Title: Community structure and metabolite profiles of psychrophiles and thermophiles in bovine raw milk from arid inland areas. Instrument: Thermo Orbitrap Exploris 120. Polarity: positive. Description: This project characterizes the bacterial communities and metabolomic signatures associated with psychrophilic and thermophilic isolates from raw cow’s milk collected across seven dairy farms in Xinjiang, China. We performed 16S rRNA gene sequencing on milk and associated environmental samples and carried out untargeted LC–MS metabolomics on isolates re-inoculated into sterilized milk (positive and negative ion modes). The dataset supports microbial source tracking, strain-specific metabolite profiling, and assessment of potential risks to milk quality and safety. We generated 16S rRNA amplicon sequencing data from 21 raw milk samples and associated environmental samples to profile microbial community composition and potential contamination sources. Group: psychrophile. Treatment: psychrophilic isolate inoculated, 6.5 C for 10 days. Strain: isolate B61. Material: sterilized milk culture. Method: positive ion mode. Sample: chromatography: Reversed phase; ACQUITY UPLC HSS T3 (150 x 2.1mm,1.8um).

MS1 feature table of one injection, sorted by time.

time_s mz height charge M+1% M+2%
177 141.9588 7.7e5 - - -
178 141.9588 8.1e5 - - -
182 113.9638 1.5e6 - - -
186 113.9638 1.5e6 - - -
194 118.0864 7.3e5 - - -
201 195.0880 5.9e5 - - -
201 256.8509 9.0e6 3 46 -
201 384.7726 6.4e6 2 44 -
202 141.9588 7.7e5 - - -
203 242.1754 4.2e6 3 47 -
203 362.7595 1.5e6 2 43 -
203 344.2284 5.1e5 1 16 4
203 118.0864 7.8e5 - - -
204 316.2123 2.0e6 1 19 2
206 271.5262 1.4e6 3 48 -
206 406.7857 1.0e6 2 50 -
209 434.7806 5.5e5 2 50 -
209 290.1896 7.9e5 3 50 -
211 118.0864 7.0e5 - - -
212 113.9638 1.3e6 - - -
212 252.9289 7.3e5 - - -
213 300.1992 2.3e6 2 34 -
213 599.3910 1.1e6 1 32 7
213 118.0864 7.1e5 - - -
214 252.6781 1.3e6 2 22 -
214 336.5684 7.9e5 3 63 -
216 263.9354 1.5e6 - - -
216 526.3619 1.6e6 2 64 -
217 284.1861 1.6e6 3 50 -
217 425.7755 8.7e5 2 56 -
217 850.5433 5.6e5 1 53 17
217 351.2438 1.6e6 3 64 -
217 113.9638 1.4e6 - - -
217 304.8649 5.5e5 3 54 -
217 388.2548 6.6e5 - - -
217 118.0865 6.5e5 - - -
217 263.6846 2.3e6 2 24 -
218 294.8615 5.2e6 3 50 -
218 441.7885 3.0e6 2 51 -
219 300.1991 5.7e6 2 35 -
219 599.3908 1.1e6 1 34 8
219 280.1860 2.1e6 3 52 -
219 419.7754 6.6e5 2 47 -
220 118.0864 7.2e5 - - -
220 309.5369 6.1e5 3 51 -
221 278.1861 1.6e6 2 32 -
224 111.0204 4.9e5 - - -
224 389.2545 4.9e5 3 72 -
225 292.1927 8.3e5 2 30 -
225 583.3780 5.1e5 2 72 -
226 141.9588 6.0e5 - - -
226 292.4435 5.9e5 - - -
226 284.1861 4.9e5 2 36 -
228 113.9638 1.2e6 - - -
228 214.0633 1.0e6 1 11 31
228 118.0864 6.7e5 - - -
231 332.8722 1.0e6 3 58 -
233 118.0864 6.7e5 - - -
233 111.0203 5.0e5 - - -
236 149.1175 1.9e6 1 7 -
236 171.0995 9.3e5 1 8 -
236 103.0755 8.6e5 1 6 2
236 235.1809 2.1e6 1 16 1
237 357.2153 1.5e6 2 40 -
237 713.4227 4.8e5 1 40 11
239 111.0204 5.5e5 - - -
242 111.0204 5.5e5 - - -
244 111.0203 6.6e5 - - -
245 198.1281 8.4e6 1 15 1
246 242.1544 2.2e6 1 18 1
246 194.1157 2.7e6 1 8 -
246 172.1335 1.7e6 1 10 -
246 111.0203 5.8e5 - - -
248 118.0864 6.1e5 - - -
248 113.9638 1.0e6 - - -
249 430.2442 1.3e6 1 24 5
249 118.0864 5.9e5 - - -
250 111.0203 5.7e5 - - -
252 113.9638 9.0e5 - - -
252 111.0203 5.7e5 - - -
254 111.0204 6.3e5 - - -
254 300.2783 6.7e5 2 34 -
257 113.9638 9.3e5 - - -
257 118.0864 6.2e5 - - -
257 111.0203 5.6e5 - - -
258 218.2119 1.6e6 1 13 -
260 111.0204 5.4e5 - - -
261 239.0894 4.3e6 1 10 1
261 217.1074 6.7e5 1 12 -
261 111.0203 5.3e5 - - -
262 272.1134 7.4e5 1 15 -
262 312.1059 5.0e5 1 13 -
262 290.1239 5.0e5 1 11 -
268 113.9639 6.8e5 - - -
269 113.9638 6.8e5 - - -
271 222.1857 7.8e5 1 16 -
274 111.0204 6.2e5 - - -
276 207.1245 5.0e5 1 9 -
280 286.1291 8.2e5 1 14 -
280 304.1397 4.8e5 1 14 -
283 118.0864 5.0e5 - - -
284 113.9638 7.7e5 - - -
284 111.0204 6.6e5 - - -
285 246.2432 2.1e6 1 15 1
286 110.0202 2.2e6 - - -
286 202.2170 5.4e5 1 15 -
286 290.2696 5.4e5 1 18 -
287 111.0204 6.9e5 - - -
292 269.1365 5.8e5 1 13 -
297 226.1806 4.1e6 1 14 1
297 244.1912 2.1e6 1 14 1
297 266.1732 1.0e6 1 14 -
299 359.3276 7.9e5 1 23 3
303 242.2847 1.0e6 1 18 -
303 111.0204 1.2e6 - - -
304 318.3009 1.2e6 1 19 3
305 236.1626 6.4e5 1 15 -
306 251.2010 1.1e6 1 21 -
306 269.2116 5.9e5 1 18 -
308 274.2744 3.0e7 1 17 1
308 285.2904 2.0e6 1 18 2
310 318.3007 1.2e7 1 20 2
310 230.2482 1.0e7 1 15 1
310 340.2827 1.4e6 1 20 -
310 334.2957 1.4e6 1 19 -
310 163.0392 3.5e6 1 11 -
310 290.2694 3.0e6 1 19 2
310 154.9905 6.1e5 - - -
310 110.0202 2.9e6 - - -
310 118.0864 5.1e5 - - -
311 362.3271 2.2e6 1 22 4
311 100.0112 8.2e5 - - -
312 112.0190 6.9e5 - - -
312 139.1119 8.9e5 1 8 -
314 272.2590 1.1e6 1 19 -
314 112.0181 8.0e5 - - -
315 324.2360 1.6e6 1 23 -
316 343.2960 2.2e6 1 21 -
316 288.2901 1.5e8 1 19 2
316 332.3165 8.4e5 1 20 -
316 118.0864 6.0e5 - - -
317 244.2638 3.4e7 1 16 1
317 110.0201 2.7e6 - - -
317 124.0871 1.4e6 - - -
319 112.0190 8.1e5 - - -
319 149.0235 2.2e6 1 10 -
319 223.0968 7.0e5 1 15 -
320 288.2900 1.5e8 1 19 2
320 124.0870 1.6e6 - - -
320 310.2719 8.0e5 1 17 -
320 118.0864 4.9e5 - - -
320 111.0203 2.6e6 - - -
321 214.2533 5.2e5 1 10 -
321 332.3165 2.8e6 1 21 3
321 111.5193 1.5e6 - - -
321 286.2746 9.2e5 1 21 -
321 244.2639 2.6e7 1 17 1
321 304.2851 2.3e7 1 19 2
321 193.1590 1.3e6 - - -
321 100.0116 1.0e6 - - -
321 175.1483 8.7e5 - - -
322 317.0744 5.4e5 1 14 -
322 228.1961 2.1e7 1 15 1
322 111.0203 2.7e6 - - -
322 211.1696 1.2e6 1 17 -
322 250.1782 1.1e7 1 14 1
322 111.5194 1.6e6 1 6 -
323 443.2335 2.5e6 1 31 6
323 163.1120 2.0e6 1 13 -
323 336.2610 1.2e6 3 64 -
323 316.2851 7.7e5 1 20 -
324 302.2695 1.2e6 1 21 -
324 111.5194 1.4e6 - - -
325 279.0938 1.2e6 1 20 3
325 301.0758 4.8e5 1 22 -
325 286.2746 2.6e6 1 18 -
325 111.0204 2.4e6 - - -
325 112.0191 8.8e5 - - -
325 258.2796 5.6e5 1 21 -
326 364.2676 9.3e5 1 28 5
327 324.2361 7.3e6 1 21 4
327 112.0190 9.6e5 - - -
328 111.0203 2.5e6 - - -
329 223.0640 6.5e5 - - -
331 111.5193 1.7e6 1 6 -
331 302.3059 2.8e6 1 20 2
332 318.3008 6.3e5 1 20 -
332 302.2697 5.6e5 1 22 -
332 346.3322 5.4e5 1 24 -
332 158.1542 2.8e6 1 11 -
332 258.2796 1.3e6 1 17 -
333 111.0203 2.8e6 - - -
334 111.5193 2.2e6 1 6 -
334 225.1489 5.4e5 1 14 -
335 438.1379 8.0e5 1 18 4
336 433.1825 5.1e5 1 19 -
337 111.5194 2.2e6 - - -
337 364.2676 1.1e6 1 23 4
339 316.3214 8.6e7 1 21 2
339 111.0203 3.2e6 - - -
